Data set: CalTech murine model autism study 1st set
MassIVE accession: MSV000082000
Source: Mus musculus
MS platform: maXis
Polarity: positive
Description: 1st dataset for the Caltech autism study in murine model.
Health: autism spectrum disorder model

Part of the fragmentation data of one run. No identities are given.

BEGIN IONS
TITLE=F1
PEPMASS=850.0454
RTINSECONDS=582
807.9995 100
850.0431 32
809.0029 31
563.9651 13
675.9827 12
184.0710 10
451.9556 9
335.1064 8
829.0548 8
809.9908 8
619.6165 7
171.1017 7
677.0089 7
768.0010 7
326.9738 6
186.8821 6
246.9164 6
284.8936 6
477.1637 6
608.1351 6
695.9927 6
297.9352 6
374.2543 6
571.4479 6
635.9775 6
672.9112 6
726.8124 6
808.1334 6
END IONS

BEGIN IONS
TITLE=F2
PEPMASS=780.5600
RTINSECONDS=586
184.0719 100
780.5551 44
591.5386 26
693.9846 13
777.5038 12
146.9808 11
778.0707 9
589.5073 9
377.2627 8
643.1074 8
666.4865 7
195.0021 7
166.0636 6
590.5360 6
592.5322 6
667.4966 6
605.5491 6
778.5189 6
467.2461 6
470.2826 6
164.9870 5
472.9656 5
167.9772 5
603.5225 5
555.6442 5
563.9470 5
216.9833 5
318.9177 5
END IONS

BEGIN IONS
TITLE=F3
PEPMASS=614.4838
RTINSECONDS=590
614.4858 100
89.0582 23
133.0856 18
415.2512 16
177.1088 15
416.2540 12
343.1969 10
283.1786 6
192.0987 6
506.2177 5
612.3715 5
137.0558 5
199.0040 5
272.1265 5
195.0613 4
265.1248 4
371.2258 4
572.5353 4
245.1723 4
309.1864 4
537.1535 4
331.0966 4
362.1862 4
442.6841 4
231.9375 4
331.8431 4
352.1846 4
361.0768 4
END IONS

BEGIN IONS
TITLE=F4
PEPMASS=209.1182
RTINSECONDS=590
209.1183 100
167.0222 20
181.1069 16
131.0005 14
192.1372 13
168.0786 11
97.1021 11
205.0892 11
181.0638 10
183.0216 10
112.9909 9
132.9957 9
146.9673 9
200.1185 9
131.0879 8
149.0570 8
84.9580 7
129.0617 7
203.1795 7
80.9474 6
201.1179 6
106.0732 6
149.0096 5
150.0593 5
109.1017 5
168.9762 5
95.0744 4
END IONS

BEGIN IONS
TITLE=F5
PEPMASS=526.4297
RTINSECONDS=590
526.4313 100
327.2007 89
133.0852 45
89.0578 29
328.2043 14
177.1133 14
509.4121 11
184.0731 9
523.5959 9
411.0210 6
337.1920 6
524.5934 6
284.1762 5
524.3686 5
90.0623 5
340.2127 5
136.0495 5
221.1507 5
116.9547 4
412.0136 4
186.9121 4
288.0616 4
510.4102 4
318.8188 4
219.9843 4
104.1103 4
119.0843 4
247.9464 4
END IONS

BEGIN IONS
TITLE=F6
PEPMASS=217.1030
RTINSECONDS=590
166.9850 100
183.0848 63
135.9256 55
197.1218 54
194.9706 49
122.1053 48
107.9438 45
119.0862 45
174.9583 45
149.1341 42
145.0163 40
97.0973 39
141.9522 37
168.0340 37
119.1128 36
133.9292 36
144.9578 36
141.9926 34
133.9616 33
163.9840 33
164.9804 33
156.9030 31
131.0602 30
189.0738 30
140.9790 28
210.9818 27
170.9464 22
END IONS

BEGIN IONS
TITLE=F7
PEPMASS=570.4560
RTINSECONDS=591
570.4565 100
371.2221 31
89.0585 31
184.0721 28
372.2334 11
553.4223 9
133.0698 7
312.3621 7
133.0849 6
528.5323 6
547.9682 6
243.7268 6
521.5155 6
564.3649 6
432.1995 6
177.1111 6
370.1723 6
401.2626 6
485.4449 6
527.9802 6
253.8154 5
327.1980 5
480.0836 5
87.0422 5
472.9437 5
568.4011 5
200.9429 5
134.9816 5
END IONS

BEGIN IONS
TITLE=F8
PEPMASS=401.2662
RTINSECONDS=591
401.2682 100
399.2735 52
389.2540 38
184.0692 30
379.2537 20
256.0042 19
379.7497 18
390.2493 16
378.2820 13
193.0361 11
388.7907 11
209.1259 11
338.2035 11
391.2664 11
162.0041 10
327.1789 10
351.2080 10
359.9933 10
168.8580 10
373.2476 10
381.7501 10
83.0858 9
382.2541 9
237.0995 9
278.1490 9
381.2230 9
386.2614 9
142.9710 8
END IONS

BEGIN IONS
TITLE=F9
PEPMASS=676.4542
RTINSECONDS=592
184.0729 100
676.4581 53
185.0792 9
124.9998 4
493.3944 4
563.5096 3
578.5408 3
340.2916 2
121.0398 2
184.0182 2
252.8752 2
521.1028 2
END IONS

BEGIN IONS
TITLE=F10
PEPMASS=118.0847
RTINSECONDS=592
118.0849 100
97.0175 11
76.9307 4
END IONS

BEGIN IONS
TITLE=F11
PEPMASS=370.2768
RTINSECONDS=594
370.2791 100
266.2801 18
362.2624 15
95.0857 14
81.0698 13
320.0400 12
330.1208 11
353.2545 11
368.2249 11
195.0431 11
255.0901 11
126.0589 10
160.0275 10
207.1123 10
268.9794 10
346.8783 10
105.0499 9
243.0118 9
349.9145 9
140.0664 9
253.1362 9
263.2098 8
267.2915 8
76.0214 8
261.0598 8
336.2629 8
337.2058 8
104.1028 7
END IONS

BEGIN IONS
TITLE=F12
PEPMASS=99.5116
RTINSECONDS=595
97.0079 100
88.0028 70
87.0030 39
79.0200 18
83.0841 12
89.0000 11
88.0211 11
78.9982 10
END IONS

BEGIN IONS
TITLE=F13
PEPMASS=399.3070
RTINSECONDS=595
399.3059 100
184.0694 11
389.2623 11
390.2617 10
379.2625 10
380.2576 10
397.7544 9
390.7586 8
337.2043 7
311.1844 7
185.0776 6
79.0552 5
261.1182 5
389.7607 5
256.0312 5
292.6791 5
396.9044 5
151.1539 4
389.1392 4
378.9916 4
337.2400 4
378.7446 4
380.7418 4
87.1016 4
260.1248 4
371.7593 4
178.9786 4
180.1274 4
END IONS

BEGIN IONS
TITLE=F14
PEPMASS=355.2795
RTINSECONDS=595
355.2775 100
264.2684 16
185.0850 6
124.1179 6
281.1314 6
331.2627 6
334.8926 6
344.2949 6
201.0751 6
132.9881 5
229.0789 5
184.0664 5
186.8654 5
333.1813 5
349.3058 5
215.8969 4
265.2592 4
295.2787 4
211.0632 4
353.3131 4
115.9553 4
136.9926 4
141.1102 4
331.3061 4
90.9647 4
283.7931 4
332.2971 4
353.2135 4
END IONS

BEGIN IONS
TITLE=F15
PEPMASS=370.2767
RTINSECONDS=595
370.2731 100
180.9599 17
198.9680 14
324.0240 12
228.1298 10
362.2732 10
184.0708 9
212.1480 8
257.3256 8
266.0608 8
81.0685 8
236.9146 8
327.8123 8
334.2864 8
176.9424 8
206.9264 8
209.0584 8
318.1403 7
231.0309 7
245.2195 7
291.9355 7
294.1684 7
368.3524 7
137.0574 6
261.0905 6
355.0685 6
114.0345 6
163.1485 6
END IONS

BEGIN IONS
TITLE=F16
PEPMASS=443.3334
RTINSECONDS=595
443.3347 100
362.0670 14
390.7509 12
254.0853 10
283.0655 10
187.9287 9
339.9470 9
441.7385 9
131.0875 9
284.1569 9
395.7204 9
357.1844 8
390.2849 8
373.9314 8
418.9300 8
133.0877 8
252.8948 8
315.1660 8
341.0739 8
410.2862 8
314.1330 7
376.8376 7
418.7646 7
184.0802 7
346.9496 7
203.1244 7
210.9613 7
225.9555 7
END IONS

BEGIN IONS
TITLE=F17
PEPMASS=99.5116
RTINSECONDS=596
97.0088 100
88.0038 85
96.0087 31
97.0281 28
98.0031 28
87.0040 13
END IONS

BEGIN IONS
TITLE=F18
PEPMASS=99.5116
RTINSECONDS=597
88.0031 100
87.0034 76
97.0097 73
96.0105 35
91.9620 22
98.0072 17
88.9971 16
79.0174 15
78.9991 12
97.1251 9
76.9298 8
END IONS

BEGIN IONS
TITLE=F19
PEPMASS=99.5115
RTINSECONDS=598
97.0063 100
78.9987 87
87.0048 82
88.0029 79
96.0089 66
88.0230 65
88.9997 35
98.0068 35
97.0256 23
END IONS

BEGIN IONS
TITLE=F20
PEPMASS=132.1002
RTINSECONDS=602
86.0941 100
88.0038 74
132.0990 71
120.0263 53
111.0183 36
89.0301 23
107.0076 19
112.0199 16
100.0107 15
120.9659 15
97.0083 13
115.9614 11
END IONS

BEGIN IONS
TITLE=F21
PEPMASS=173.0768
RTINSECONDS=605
173.0767 100
131.9273 15
140.0341 11
149.9374 11
151.9459 10
114.0533 9
155.9718 9
103.0772 8
149.9606 6
148.9393 5
END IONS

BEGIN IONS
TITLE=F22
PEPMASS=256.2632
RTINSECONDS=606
256.2645 100
191.9734 9
132.9577 7
228.8920 6
82.9473 6
211.1409 6
224.1487 6
240.0482 6
194.9028 5
159.0773 5
230.2001 5
217.0176 5
194.9441 5
209.9848 5
152.0570 4
214.8973 4
128.9424 4
193.1568 4
158.9250 3
191.8866 3
195.1353 2
END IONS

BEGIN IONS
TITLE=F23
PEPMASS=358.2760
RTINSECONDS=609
358.2797 100
254.3217 12
254.2880 11
312.2678 10
338.3371 9
269.2347 8
109.0999 8
192.9509 8
184.1699 7
78.0391 6
184.8867 6
248.9264 6
313.7666 6
322.8377 6
341.2513 6
117.0342 6
142.0262 6
254.2274 6
313.2688 6
115.9626 6
315.1707 6
298.1317 5
76.0183 5
220.9367 5
333.9438 4
294.2220 4
304.3145 3
163.1516 3
END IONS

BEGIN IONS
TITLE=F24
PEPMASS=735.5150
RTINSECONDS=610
563.5031 100
184.0722 43
564.5050 26
732.5615 10
185.0721 10
95.0871 8
565.5050 7
325.2756 7
313.2759 5
226.1141 5
139.1117 5
566.5110 5
399.2345 5
535.4103 5
696.2001 5
203.1483 4
603.8866 4
733.2985 4
252.1730 4
342.8923 4
466.2348 4
563.3616 4
699.4587 4
81.0716 4
123.1203 4
299.0720 4
565.3877 4
221.2242 3
END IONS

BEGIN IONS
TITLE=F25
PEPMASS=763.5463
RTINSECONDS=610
591.5343 100
184.0720 38
592.5421 36
593.5411 13
577.5146 11
760.5895 11
239.2340 10
590.5270 9
589.5123 9
763.5463 9
353.3073 7
623.5149 7
133.0858 6
759.5646 6
313.2727 6
760.5096 6
668.1282 6
505.3973 5
555.7310 5
396.8344 5
627.5294 5
137.1320 4
279.2630 4
513.1200 4
565.5089 4
155.0108 4
89.0531 4
185.0691 4
END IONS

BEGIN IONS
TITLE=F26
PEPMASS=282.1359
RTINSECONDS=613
282.1338 100
252.1233 89
264.1280 37
259.8954 28
241.1213 24
222.1176 22
231.1237 22
200.0844 18
280.2629 17
199.9177 13
163.0709 13
231.0173 12
255.0905 12
220.9546 12
256.8933 12
210.8816 11
213.8954 11
265.1735 11
193.0843 11
245.8828 11
259.1109 11
226.0928 10
246.1076 10
161.1028 10
206.8889 10
225.1090 10
253.0390 10
232.0967 9
END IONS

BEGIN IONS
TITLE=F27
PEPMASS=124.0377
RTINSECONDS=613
124.0386 100
81.0358 3
115.9678 3
78.0332 2
84.0432 2
84.9555 1
END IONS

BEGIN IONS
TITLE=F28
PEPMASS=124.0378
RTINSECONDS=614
124.0383 100
113.9612 6
99.9469 4
116.9729 3
81.0684 2
115.9616 2
80.0478 2
78.0340 2
END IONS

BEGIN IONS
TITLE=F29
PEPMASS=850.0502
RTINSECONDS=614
808.0009 100
850.0413 58
809.0092 21
675.9743 8
779.4689 8
500.9908 8
543.9633 8
807.8913 8
184.0682 7
315.9397 6
808.9532 6
280.1606 5
563.9684 5
241.2575 5
350.9646 5
592.5452 5
305.9814 5
846.4848 5
425.1148 5
333.2901 4
676.0196 4
85.1033 4
133.0862 4
522.4443 4
804.6429 4
198.9732 4
429.9624 4
504.0058 4
END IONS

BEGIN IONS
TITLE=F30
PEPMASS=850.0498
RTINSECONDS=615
807.9979 100
850.0433 38
808.9970 9
184.0703 9
675.9850 7
563.9652 5
359.9485 5
583.9677 4
543.9573 4
469.9496 4
339.2927 4
341.2983 4
392.9408 4
431.9278 4
562.1207 3
234.9706 3
336.9803 3
716.2500 3
280.9973 3
353.2694 3
564.5156 3
176.9904 3
273.0291 3
312.2643 3
603.5058 3
645.9050 3
847.4830 3
223.1510 3
END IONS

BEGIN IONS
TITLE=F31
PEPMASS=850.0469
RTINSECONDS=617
808.0003 100
850.0462 63
809.0012 22
184.0692 11
563.9677 8
299.9268 7
238.9489 6
440.1340 6
810.0096 6
847.5790 6
451.9511 5
733.3826 5
807.5466 5
402.2147 5
469.1165 5
829.4733 5
246.9206 5
251.1501 5
420.1469 5
543.9563 5
144.0712 5
298.0812 5
319.9178 5
808.1953 5
715.3564 4
765.4229 4
228.0274 4
328.9630 4
END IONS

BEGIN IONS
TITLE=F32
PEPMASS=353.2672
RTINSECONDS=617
353.2647 100
184.0704 67
351.2262 39
264.2693 38
185.0724 20
343.2800 15
265.2748 11
310.3262 9
149.0211 8
124.9982 7
226.0509 7
166.0679 7
188.0261 7
215.0524 6
351.1768 6
307.2936 6
249.1817 6
100.0651 6
95.0825 5
217.0843 5
222.1602 5
233.0700 5
247.1361 5
196.0392 5
331.2946 5
86.0909 5
277.1059 5
267.1975 4
END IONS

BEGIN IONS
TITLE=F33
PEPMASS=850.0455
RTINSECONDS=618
807.9987 100
850.0408 35
809.0056 24
675.9722 16
184.0704 14
543.9572 11
431.9360 8
563.9547 8
807.9276 7
655.9697 7
359.9471 6
178.1194 5
459.4770 5
841.0315 5
330.9464 5
804.8848 5
179.9710 4
276.8418 4
847.5505 4
612.5416 4
687.8387 4
86.0963 4
204.0708 4
210.9064 4
233.9794 4
146.0267 4
295.9742 4
309.9743 4
END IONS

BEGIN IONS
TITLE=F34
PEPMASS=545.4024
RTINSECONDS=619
545.4031 100
184.0709 5
490.6730 4
542.4570 3
510.8419 3
372.7678 3
395.0237 3
388.1566 2
511.7104 2
155.0111 2
380.7722 2
494.1449 2
500.4613 2
159.0566 2
378.7503 2
385.1761 2
387.1679 2
467.6852 2
162.0207 2
199.2239 2
506.3142 2
136.0617 2
327.1981 2
351.1997 2
353.2611 2
381.6545 2
415.9159 2
458.7512 2
END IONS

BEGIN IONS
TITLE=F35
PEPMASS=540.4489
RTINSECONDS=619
540.4481 100
327.2041 86
133.0854 83
328.2047 37
184.0713 31
523.4239 30
89.0574 27
163.0193 19
411.0107 18
391.3230 17
537.4141 17
537.6121 17
341.1453 16
509.9856 16
239.1450 15
521.9954 15
414.7229 14
415.0808 14
538.3464 14
89.0432 13
126.9583 13
477.0026 13
521.3389 13
137.1341 12
256.8397 12
283.2858 12
309.1933 12
282.2915 12
END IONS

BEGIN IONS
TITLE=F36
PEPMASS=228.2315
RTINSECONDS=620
228.2307 100
222.0687 9
145.9545 7
83.0849 7
190.0027 7
111.0857 7
198.1189 7
162.9726 6
115.9589 6
154.1561 6
119.0840 6
162.9186 6
140.0645 5
184.9853 5
196.9268 5
186.9476 5
153.0847 4
210.2202 4
END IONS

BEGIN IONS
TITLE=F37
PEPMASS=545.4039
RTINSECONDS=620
545.4019 100
411.0135 10
497.7621 6
379.2498 6
240.9771 6
381.0356 5
542.6379 5
184.0711 5
308.9583 5
371.7575 4
507.4993 4
542.4089 4
171.0975 4
257.2656 4
288.2744 4
412.0212 4
488.4741 4
498.4738 4
181.9783 4
228.8647 4
336.8471 4
403.9380 4
313.2749 3
321.9236 3
330.0587 3
368.9289 3
113.9417 3
247.9951 3
END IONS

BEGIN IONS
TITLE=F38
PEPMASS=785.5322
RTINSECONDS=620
195.0022 100
184.0746 95
785.5289 69
783.5082 23
617.5618 22
782.5594 17
649.5198 15
593.5398 15
725.5676 12
186.0755 12
542.4921 11
197.1896 11
185.0729 10
353.3160 9
455.2466 9
782.5265 9
444.2157 9
571.7343 9
225.9226 9
279.2735 8
431.1808 8
602.8307 8
667.4591 8
124.9992 8
619.0871 8
738.5068 8
781.5551 8
83.0838 8
END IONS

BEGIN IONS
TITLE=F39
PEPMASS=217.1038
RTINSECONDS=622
217.1026 100
133.9309 12
161.0149 10
191.9720 9
132.9621 9
176.9534 9
177.0190 8
170.9736 7
148.1110 6
175.9855 6
187.0445 6
169.9454 5
194.9697 5
94.8951 5
131.0008 5
192.9472 5
213.1338 5
151.9333 4
80.9478 4
153.9332 4
159.0044 4
END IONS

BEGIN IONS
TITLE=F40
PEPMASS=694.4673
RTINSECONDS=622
184.0729 100
694.4740 53
692.5507 6
185.0765 6
191.7719 6
692.4594 6
691.4513 6
458.7058 5
200.1707 5
328.9858 5
186.0759 4
471.8163 4
136.0606 4
245.2254 4
267.0366 4
562.8519 4
411.0257 3
361.1566 3
497.2350 3
650.9657 3
524.4736 3
651.3036 3
158.9686 3
313.2846 3
497.3641 3
149.1329 3
231.9196 3
307.2669 3
END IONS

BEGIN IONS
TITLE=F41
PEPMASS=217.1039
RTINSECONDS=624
217.1023 100
133.9278 16
174.9558 13
166.9872 12
80.9455 10
191.9740 8
154.9850 8
99.9689 7
185.9633 7
131.0028 7
215.0974 7
151.9293 6
194.9582 6
153.9342 6
157.1182 5
193.9253 5
135.9270 5
172.9682 5
175.9490 5
176.9460 5
203.0533 5
98.9736 4
212.1096 4
END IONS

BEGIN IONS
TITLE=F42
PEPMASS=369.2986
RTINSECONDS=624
369.2950 100
124.0915 6
293.1794 4
323.7929 4
362.2600 4
140.1498 4
149.0969 4
347.2518 4
280.8664 3
267.1184 3
270.0517 3
281.1229 3
309.3242 3
322.1169 3
332.0862 3
327.2279 2
213.1593 2
216.9750 2
237.0060 2
219.8943 2
221.0320 2
355.0827 2
367.2790 2
324.8866 2
361.0325 2
320.9857 2
END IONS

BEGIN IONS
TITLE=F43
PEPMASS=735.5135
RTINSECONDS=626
563.5048 100
564.5071 36
184.0734 33
565.5119 12
599.5110 9
379.2819 8
325.2750 6
731.5208 5
313.2711 5
733.5563 5
239.2364 4
149.1282 4
380.2901 4
317.9323 3
643.9085 3
732.4693 3
505.3529 3
563.3864 3
564.4406 3
135.1133 2
124.9984 2
733.0310 2
233.2239 2
251.0390 2
579.5990 2
264.9728 2
305.1752 2
342.3024 2
END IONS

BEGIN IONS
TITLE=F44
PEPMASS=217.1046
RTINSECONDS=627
217.1033 100
131.0011 17
133.9281 16
207.1242 15
215.0909 10
176.9490 8
205.0613 8
135.9215 8
174.9456 8
152.0676 7
80.9451 7
128.9874 6
214.8374 6
149.0159 6
174.0501 5
166.9801 3
END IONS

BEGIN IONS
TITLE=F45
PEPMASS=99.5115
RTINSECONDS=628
88.9996 100
97.0095 99
88.0043 92
98.0062 64
91.0051 51
84.9963 36
87.0070 35
97.9834 14
END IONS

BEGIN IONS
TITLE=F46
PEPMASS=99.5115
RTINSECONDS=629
88.0044 100
97.0089 52
78.9986 32
88.0235 13
98.0071 12
90.9451 9
END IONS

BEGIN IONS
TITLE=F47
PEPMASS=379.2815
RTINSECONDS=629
379.2820 100
376.7747 14
372.2704 6
184.0708 5
376.2297 5
268.1596 5
337.2040 5
340.1924 5
172.9960 5
256.8161 4
339.2242 4
97.1043 4
265.2516 4
327.1281 4
356.7931 4
341.1989 4
223.0499 4
362.1817 4
376.4091 4
173.1034 3
336.1139 3
211.0245 3
233.8652 3
335.2787 3
119.0578 3
152.0689 3
337.1663 3
376.9444 3
END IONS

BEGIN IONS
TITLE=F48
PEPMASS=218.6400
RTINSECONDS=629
217.1024 100
207.1316 64
198.1263 42
131.0004 41
135.9271 25
149.0130 25
98.9715 20
167.0208 19
107.0883 16
198.8997 14
153.9418 14
217.1337 14
112.9865 13
178.9561 12
196.9705 12
206.9669 11
194.9612 11
176.0847 11
195.0144 10
172.0975 9
214.1449 9
152.1487 7
171.9476 7
123.1108 7
176.9511 6
205.9026 5
208.0685 5
END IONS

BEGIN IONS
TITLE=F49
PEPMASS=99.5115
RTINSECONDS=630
97.0093 100
88.0036 58
98.0071 27
79.9954 16
91.0059 16
87.0030 13
89.0014 13
92.9490 11
93.0027 10
88.0986 7
87.9405 6
END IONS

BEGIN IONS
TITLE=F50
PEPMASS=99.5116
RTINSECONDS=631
97.0063 100
88.0057 86
78.9986 59
98.0054 55
96.0061 22
79.0182 22
80.0069 21
83.0490 19
74.9336 14
END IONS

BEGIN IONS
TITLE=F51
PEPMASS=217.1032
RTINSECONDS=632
217.1045 100
133.9296 16
174.9546 9
181.1265 8
135.9275 8
176.9515 7
199.1515 7
175.9655 7
210.9205 6
169.9499 5
153.9382 5
174.9837 5
212.8203 5
80.9445 5
158.0800 5
151.9378 5
133.9543 4
189.0902 3
END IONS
